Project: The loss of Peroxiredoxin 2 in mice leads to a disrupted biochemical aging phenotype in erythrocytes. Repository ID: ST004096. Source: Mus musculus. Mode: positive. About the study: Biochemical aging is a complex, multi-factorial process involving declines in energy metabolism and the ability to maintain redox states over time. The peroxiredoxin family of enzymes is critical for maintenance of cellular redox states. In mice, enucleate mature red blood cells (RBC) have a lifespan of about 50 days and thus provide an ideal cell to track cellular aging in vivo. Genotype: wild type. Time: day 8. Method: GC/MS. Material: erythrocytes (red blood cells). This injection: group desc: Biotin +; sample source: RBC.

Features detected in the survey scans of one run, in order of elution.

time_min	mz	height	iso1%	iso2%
6.72	188.1	7.9e4	-	-
6.73	120.1	7.0e4	-	-
6.74	170.0	8.2e4	-	-
6.74	100.0	6.3e4	-	-
6.74	297.3	6.1e4	-	-
6.75	281.1	2.0e5	-	-
6.75	410.2	1.5e5	-	-
6.75	144.4	1.3e5	-	-
6.75	221.2	1.2e5	-	-
6.75	280.1	1.0e5	-	-
6.75	192.1	9.9e4	-	-
6.75	225.1	8.9e4	-	-
6.75	411.1	8.8e4	-	-
6.75	300.1	6.2e4	-	-
6.75	204.6	5.9e4	-	-
6.75	206.2	2.4e5	-	-
6.75	72.2	2.3e5	-	-
6.75	191.0	2.1e5	-	-
6.75	146.3	1.5e5	-	-
6.75	151.0	1.3e5	19	-
6.75	159.3	1.2e5	-	-
6.75	211.2	1.0e5	-	-
6.75	116.1	9.9e4	-	-
6.75	168.2	9.4e4	-	-
6.75	412.1	6.7e4	-	-
6.75	131.1	6.5e4	-	-
6.75	102.1	6.3e4	-	-
6.75	68.4	5.9e4	-	-
6.76	78.0	6.8e4	-	-
6.77	299.2	1.7e5	-	-
6.77	296.2	1.1e5	-	-
6.77	248.3	8.6e4	-	-
6.77	189.2	8.1e4	-	-
6.77	193.1	7.7e4	-	-
6.77	294.3	7.0e4	-	-
6.77	283.1	6.9e4	-	-
6.77	249.1	6.5e4	-	-
6.77	148.9	6.3e4	-	-
6.77	186.3	2.5e5	-	-
6.77	69.9	1.5e5	-	-
6.77	206.5	1.3e5	-	-
6.77	59.1	1.1e5	-	-
6.77	279.2	9.7e4	-	-
6.77	95.8	9.5e4	-	-
6.78	76.1	1.6e5	-	-
6.78	205.6	9.8e4	-	-
6.78	56.2	9.1e4	-	-
6.78	160.1	8.7e4	-	-
6.78	100.1	8.3e4	-	-
6.78	117.1	7.9e4	-	-
6.78	145.2	7.9e4	-	-
6.78	187.2	7.7e4	-	-
6.78	159.3	7.5e4	-	-
6.78	70.1	1.8e5	-	-
6.78	133.0	1.2e5	-	-
6.78	116.2	9.2e4	-	-
6.78	185.7	7.3e4	-	-
6.78	282.2	7.0e4	-	-
6.78	54.7	6.3e4	-	-
6.79	69.0	1.4e5	-	-
6.79	188.3	8.2e4	-	-
6.79	120.3	6.8e4	-	-
6.79	148.2	1.0e5	-	-
6.82	206.1	9.3e4	-	-
6.82	86.2	6.3e4	-	-
6.83	96.0	9.9e4	-	-
6.84	146.7	2.4e5	-	-
6.84	193.2	7.1e4	-	-
6.84	245.1	8.5e4	-	-
6.86	282.1	6.9e4	-	-
6.86	133.0	9.4e4	-	-
6.86	221.3	7.7e4	23	-
6.86	58.3	6.0e4	-	-
6.87	206.6	1.5e5	-	-
6.87	221.2	9.7e4	18	20
6.87	96.3	6.9e4	-	-
6.88	144.2	7.9e4	-	-
6.89	281.2	1.2e5	-	-
6.90	279.3	6.6e4	27	-
6.91	72.0	2.7e5	-	-
6.91	203.0	2.0e5	-	-
6.91	116.1	1.9e5	-	-
6.91	217.0	1.7e5	-	-
6.91	146.2	1.4e5	-	-
6.91	59.1	1.4e5	-	-
6.91	189.3	1.3e5	-	-
6.91	132.1	1.1e5	-	-
6.91	114.3	9.9e4	-	-
6.91	202.0	8.7e4	-	-
6.91	115.1	8.0e4	-	-
6.91	306.1	6.7e4	-	-
6.91	116.9	6.3e4	-	-
6.91	133.0	2.2e5	-	-
6.91	202.7	1.8e5	-	-
6.91	278.3	1.7e5	-	-
6.91	216.3	1.5e5	-	-
6.91	221.1	1.2e5	-	-
6.91	131.1	1.2e5	-	-
6.91	255.1	1.1e5	-	-
6.91	70.1	6.4e4	-	-
6.91	71.1	6.2e4	-	-
6.91	103.1	6.1e4	-	-
6.91	256.2	2.7e5	28	14
6.91	113.3	1.5e5	-	-
6.91	238.8	1.1e5	-	-
6.91	182.2	8.9e4	-	-
6.91	58.2	7.2e4	-	-
6.91	55.2	6.8e4	-	-
6.91	130.2	6.5e4	-	-
6.91	99.2	6.3e4	-	-
6.91	128.2	6.3e4	-	-
6.92	112.8	2.2e5	-	-
6.93	117.1	1.0e5	-	-
6.94	215.2	1.1e5	-	-
6.95	192.3	6.1e4	-	-
6.95	191.1	1.0e5	-	-
6.96	221.2	1.5e5	23	20
6.97	208.3	8.1e4	-	-
6.98	75.4	7.8e4	-	-
7.01	66.1	6.1e4	-	-
7.01	192.0	9.2e4	-	-
7.01	149.1	6.9e4	-	-
7.01	283.2	6.4e4	-	-
7.02	146.4	1.2e5	-	-
7.03	148.2	9.5e4	-	-
7.03	172.1	1.3e5	-	-
7.04	126.0	1.4e5	15	-
7.04	117.0	1.4e5	-	-
7.04	58.1	1.3e5	-	-
7.04	69.0	1.1e5	-	-
7.04	131.0	9.6e4	-	-
7.04	170.2	6.5e4	-	-
7.04	74.1	1.7e5	-	-
7.04	100.1	8.7e4	-	-
7.04	115.1	9.9e4	-	-
7.05	66.2	8.1e4	-	-
7.06	192.2	7.6e4	-	-
7.07	149.1	9.9e4	-	-
7.08	99.1	8.9e4	-	-
7.08	71.2	7.2e4	-	-
7.08	120.0	7.2e4	-	-
7.08	155.3	6.6e4	20	-
7.09	66.2	8.0e4	-	-
7.10	56.1	1.4e5	-	-
7.10	96.1	1.2e5	-	-
7.10	76.1	8.4e4	-	-
7.11	291.2	2.2e5	-	-
7.11	146.2	1.2e5	-	-
7.11	57.1	1.1e5	-	-
7.11	59.1	1.1e5	-	-
7.11	100.1	9.9e4	-	-
7.11	217.2	8.0e4	-	-
7.11	128.2	7.7e4	-	-
7.11	203.1	6.9e4	-	-
7.11	293.3	6.8e4	-	-
7.11	129.3	6.4e4	-	-
7.11	202.2	5.9e4	-	-
7.11	101.1	1.4e5	-	-
7.11	292.3	1.2e5	-	-
7.11	148.1	1.1e5	-	-
7.11	130.2	9.1e4	-	-
7.11	131.0	6.1e4	-	-
7.11	72.2	2.1e5	-	-
7.11	131.2	6.6e4	-	-
7.12	132.9	8.7e4	-	-
7.13	145.8	6.7e4	-	-
7.14	192.1	8.5e4	-	-
7.16	146.6	9.8e4	-	-
7.16	298.9	6.2e4	-	-
7.17	72.1	9.9e4	-	-
7.18	188.2	6.3e4	-	-
7.19	206.3	9.0e4	-	-
7.19	192.2	7.4e4	-	-
7.20	146.3	7.2e4	-	-
7.20	281.1	1.1e5	-	-
7.21	209.1	1.0e5	-	-
7.21	281.3	6.1e4	-	-
7.23	74.0	8.6e4	-	-
7.24	131.1	7.0e4	-	-
7.27	299.1	5.9e4	-	-
7.27	145.3	6.2e4	-	-
7.28	146.6	1.3e5	-	-
7.30	145.9	6.9e4	-	-
7.30	192.0	5.9e4	-	-
7.31	191.1	8.6e4	-	-
7.31	133.1	1.1e5	-	-
7.31	58.2	6.3e4	-	-
7.33	269.2	7.3e4	-	-
7.33	69.1	9.9e4	-	-
7.36	149.3	8.3e4	-	-
7.36	188.2	6.4e4	-	-
7.37	206.6	1.1e5	-	-
7.38	146.2	7.8e4	-	-
7.38	131.1	6.2e4	-	-
7.39	244.2	1.7e5	-	-
7.39	281.2	1.0e5	-	-
7.40	193.1	8.0e4	-	-
7.40	148.2	1.1e5	-	-
7.41	124.2	9.5e4	-	-
7.41	55.4	9.3e4	-	-
7.41	56.1	1.2e5	-	-
7.41	70.1	9.3e4	-	-
7.41	192.2	7.8e4	-	-
7.41	68.3	7.6e4	-	-
7.41	96.2	1.1e5	-	-
7.41	55.1	9.1e4	-	-
7.42	72.1	1.0e5	-	-
7.42	206.1	7.2e4	-	-
7.44	207.9	1.0e5	-	-
7.44	133.1	7.8e4	-	-
7.44	209.1	1.1e5	-	-
7.45	76.0	8.1e4	-	-
7.47	146.5	9.3e4	-	-
7.47	120.1	7.5e4	-	-
7.48	192.0	9.5e4	-	-
7.48	145.5	7.4e4	-	-
7.48	206.5	1.2e5	-	-
7.48	74.1	8.3e4	-	-
7.52	114.9	6.5e4	-	-
7.53	148.0	1.2e5	-	-
7.53	69.2	8.6e4	-	-
7.53	146.3	7.4e4	-	-
7.53	75.6	6.2e4	-	-
7.54	205.6	9.7e4	-	-
7.54	281.2	1.2e5	-	-
7.55	188.0	6.2e4	-	-
7.57	96.0	9.3e4	-	-
7.57	191.2	7.7e4	-	-
7.58	206.1	8.4e4	-	-
7.58	188.3	6.3e4	-	-
7.58	209.1	8.4e4	-	-
7.60	192.1	6.9e4	-	-
7.60	120.1	6.0e4	-	-
7.60	148.9	6.6e4	-	-
7.61	69.0	1.1e5	-	-
7.62	71.9	7.3e4	-	-
7.63	133.1	9.0e4	18	-
7.65	66.2	6.6e4	-	-
7.66	146.0	1.7e5	-	-
7.66	72.2	1.6e5	-	-
7.67	188.2	1.1e5	23	-
7.67	74.1	9.3e4	-	-
7.67	70.2	7.7e4	-	-
7.67	174.2	7.5e4	-	-
7.67	281.2	1.1e5	-	-
7.67	230.2	1.1e5	-	-
7.67	96.1	7.5e4	-	-
7.68	145.6	6.8e4	-	-
7.68	117.1	6.6e4	-	-
7.69	76.0	1.1e5	-	-
7.69	229.3	6.1e4	-	-
7.69	163.0	2.0e5	-	-
7.71	221.1	7.9e4	-	-
7.71	188.3	7.5e4	-	-
7.72	149.3	7.6e4	-	-
7.75	58.1	8.4e4	-	-
7.75	160.1	6.8e4	-	-
7.75	341.1	6.2e4	32	-
7.75	96.2	8.0e4	-	-
7.76	280.7	8.9e4	-	-
7.76	267.2	6.8e4	-	-
7.77	206.3	1.1e5	-	-
7.79	192.1	6.0e4	-	-
7.80	193.2	5.9e4	-	-
7.81	150.2	6.1e4	-	-
7.81	151.2	1.5e5	20	11
7.82	132.8	1.9e5	-	-
7.83	104.2	2.6e5	-	-
7.83	79.1	2.4e5	-	-
7.83	103.1	1.7e5	-	-
7.83	55.1	1.6e5	-	-
7.83	56.4	1.5e5	-	-
7.83	118.9	1.3e5	-	-
7.83	84.1	7.6e4	-	-
7.83	115.2	7.3e4	-	-
7.83	131.1	7.2e4	-	-
7.83	134.2	7.2e4	-	-
7.83	116.0	7.0e4	-	-
7.83	285.1	1.7e5	24	17
7.83	68.9	1.5e5	-	-
7.83	89.1	1.5e5	-	-
7.83	168.1	1.3e5	21	-
7.83	76.0	1.2e5	-	-
7.83	70.2	9.2e4	-	-
7.83	117.1	9.1e4	-	-
7.83	106.1	8.5e4	-	-
7.83	353.0	8.4e4	-	-
7.83	51.1	8.2e4	-	-
7.83	56.0	7.8e4	-	-
7.83	120.2	7.8e4	-	-
7.83	63.0	7.5e4	-	-
7.83	67.1	7.4e4	-	-
7.83	64.1	6.9e4	-	-
7.83	211.1	6.7e4	-	-
7.83	71.2	6.3e4	-	-
7.83	145.4	6.2e4	-	-
7.84	146.4	1.4e5	-	-
7.84	221.1	1.2e5	22	20
7.84	249.0	7.3e4	-	-
7.85	193.1	6.3e4	22	10
7.86	170.2	1.9e5	-	-
7.86	96.2	7.2e4	-	-
7.87	66.1	6.0e4	-	-
7.88	149.1	1.2e5	-	-
7.88	190.3	1.1e5	-	-
7.88	189.3	1.0e5	-	-
7.88	245.1	8.6e4	-	-
7.88	66.5	6.2e4	-	-
7.88	75.0	2.7e5	-	-
7.88	72.1	1.3e5	-	-
7.88	206.3	9.7e4	-	-
7.88	191.2	8.8e4	-	-
7.88	145.6	6.9e4	-	-
7.88	132.4	6.0e4	-	-
7.89	59.1	6.9e4	-	-
7.90	146.2	7.0e4	-	-
7.90	209.1	9.7e4	-	-
7.91	146.6	1.8e5	-	-
7.93	66.0	6.5e4	-	-
7.93	282.2	5.9e4	24	-
7.94	188.2	8.0e4	-	-
7.97	69.0	1.0e5	-	-
7.99	145.8	6.4e4	-	-
7.99	66.0	6.0e4	-	-
8.01	96.1	6.8e4	-	-
8.01	280.8	6.1e4	-	-
8.02	206.3	1.1e5	-	-
8.03	74.8	1.3e5	-	-
8.06	299.1	6.0e4	-	-
8.06	120.0	6.2e4	-	-
8.07	193.1	1.2e5	-	-
8.07	192.2	1.1e5	-	-
8.07	193.7	1.9e5	-	-
8.07	104.1	1.3e5	-	-
8.07	133.1	1.3e5	-	-
8.07	209.1	1.1e5	-	-
8.07	131.1	7.6e4	-	-
8.07	71.2	7.5e4	-	-
8.07	58.1	7.5e4	-	-
8.07	91.1	6.8e4	-	-
8.07	299.3	6.6e4	-	-
8.07	269.5	6.4e4	-	-
8.07	119.1	5.9e4	-	-
8.08	180.1	2.7e5	20	-
8.08	194.2	2.6e5	-	-
8.08	146.3	2.4e5	-	-
8.08	76.1	1.8e5	-	-
8.08	103.1	1.3e5	-	-
8.08	298.0	1.1e5	-	-
8.08	59.1	9.8e4	-	-
8.08	96.0	9.7e4	-	-
8.08	179.3	8.8e4	-	-
8.08	70.2	8.0e4	-	-
8.08	178.1	7.3e4	-	-
8.08	145.4	7.1e4	-	-
8.08	160.2	6.4e4	-	-
8.08	135.1	6.1e4	-	-
8.08	208.1	1.9e5	-	-
8.09	66.0	7.0e4	-	-
8.09	205.3	6.7e4	-	-
8.12	218.1	1.2e5	-	-
8.12	281.1	1.1e5	-	-
8.12	231.2	7.1e4	-	-
8.12	188.3	6.6e4	-	-
8.12	100.1	1.1e5	-	-
8.13	202.3	6.9e4	-	-
8.14	146.6	1.9e5	-	-
8.14	149.2	9.5e4	-	-
8.15	154.3	1.2e5	-	-
8.15	155.0	2.6e5	-	-
8.15	258.2	2.2e5	23	14
8.15	133.1	1.1e5	-	-
8.15	59.1	1.0e5	-	-
8.15	96.1	8.0e4	-	-
8.15	55.1	6.7e4	-	-
8.16	58.1	1.1e5	-	-
8.16	129.2	7.9e4	-	-
8.16	66.2	7.3e4	-	-
8.16	131.1	7.0e4	-	-
8.16	70.1	6.8e4	-	-
8.16	84.0	6.5e4	-	-
8.16	66.0	7.5e4	-	-
8.16	191.1	7.8e4	-	-
8.17	140.0	7.7e4	-	-
8.18	267.0	6.1e4	-	-
8.19	98.1	7.2e4	-	-
8.20	209.1	8.8e4	-	-
8.21	74.6	9.0e4	-	-
8.22	314.0	7.7e4	-	-
8.23	206.3	8.4e4	-	-
8.26	149.1	6.7e4	-	-
8.28	69.0	1.1e5	-	-
8.29	221.1	1.3e5	-	-
8.30	281.1	1.2e5	-	-
8.30	263.5	1.1e5	28	-
8.30	133.1	7.5e4	-	-
8.31	206.8	2.2e5	-	-
8.31	146.3	6.2e4	-	-
8.32	135.2	9.2e4	-	-
8.34	69.2	7.5e4	-	-
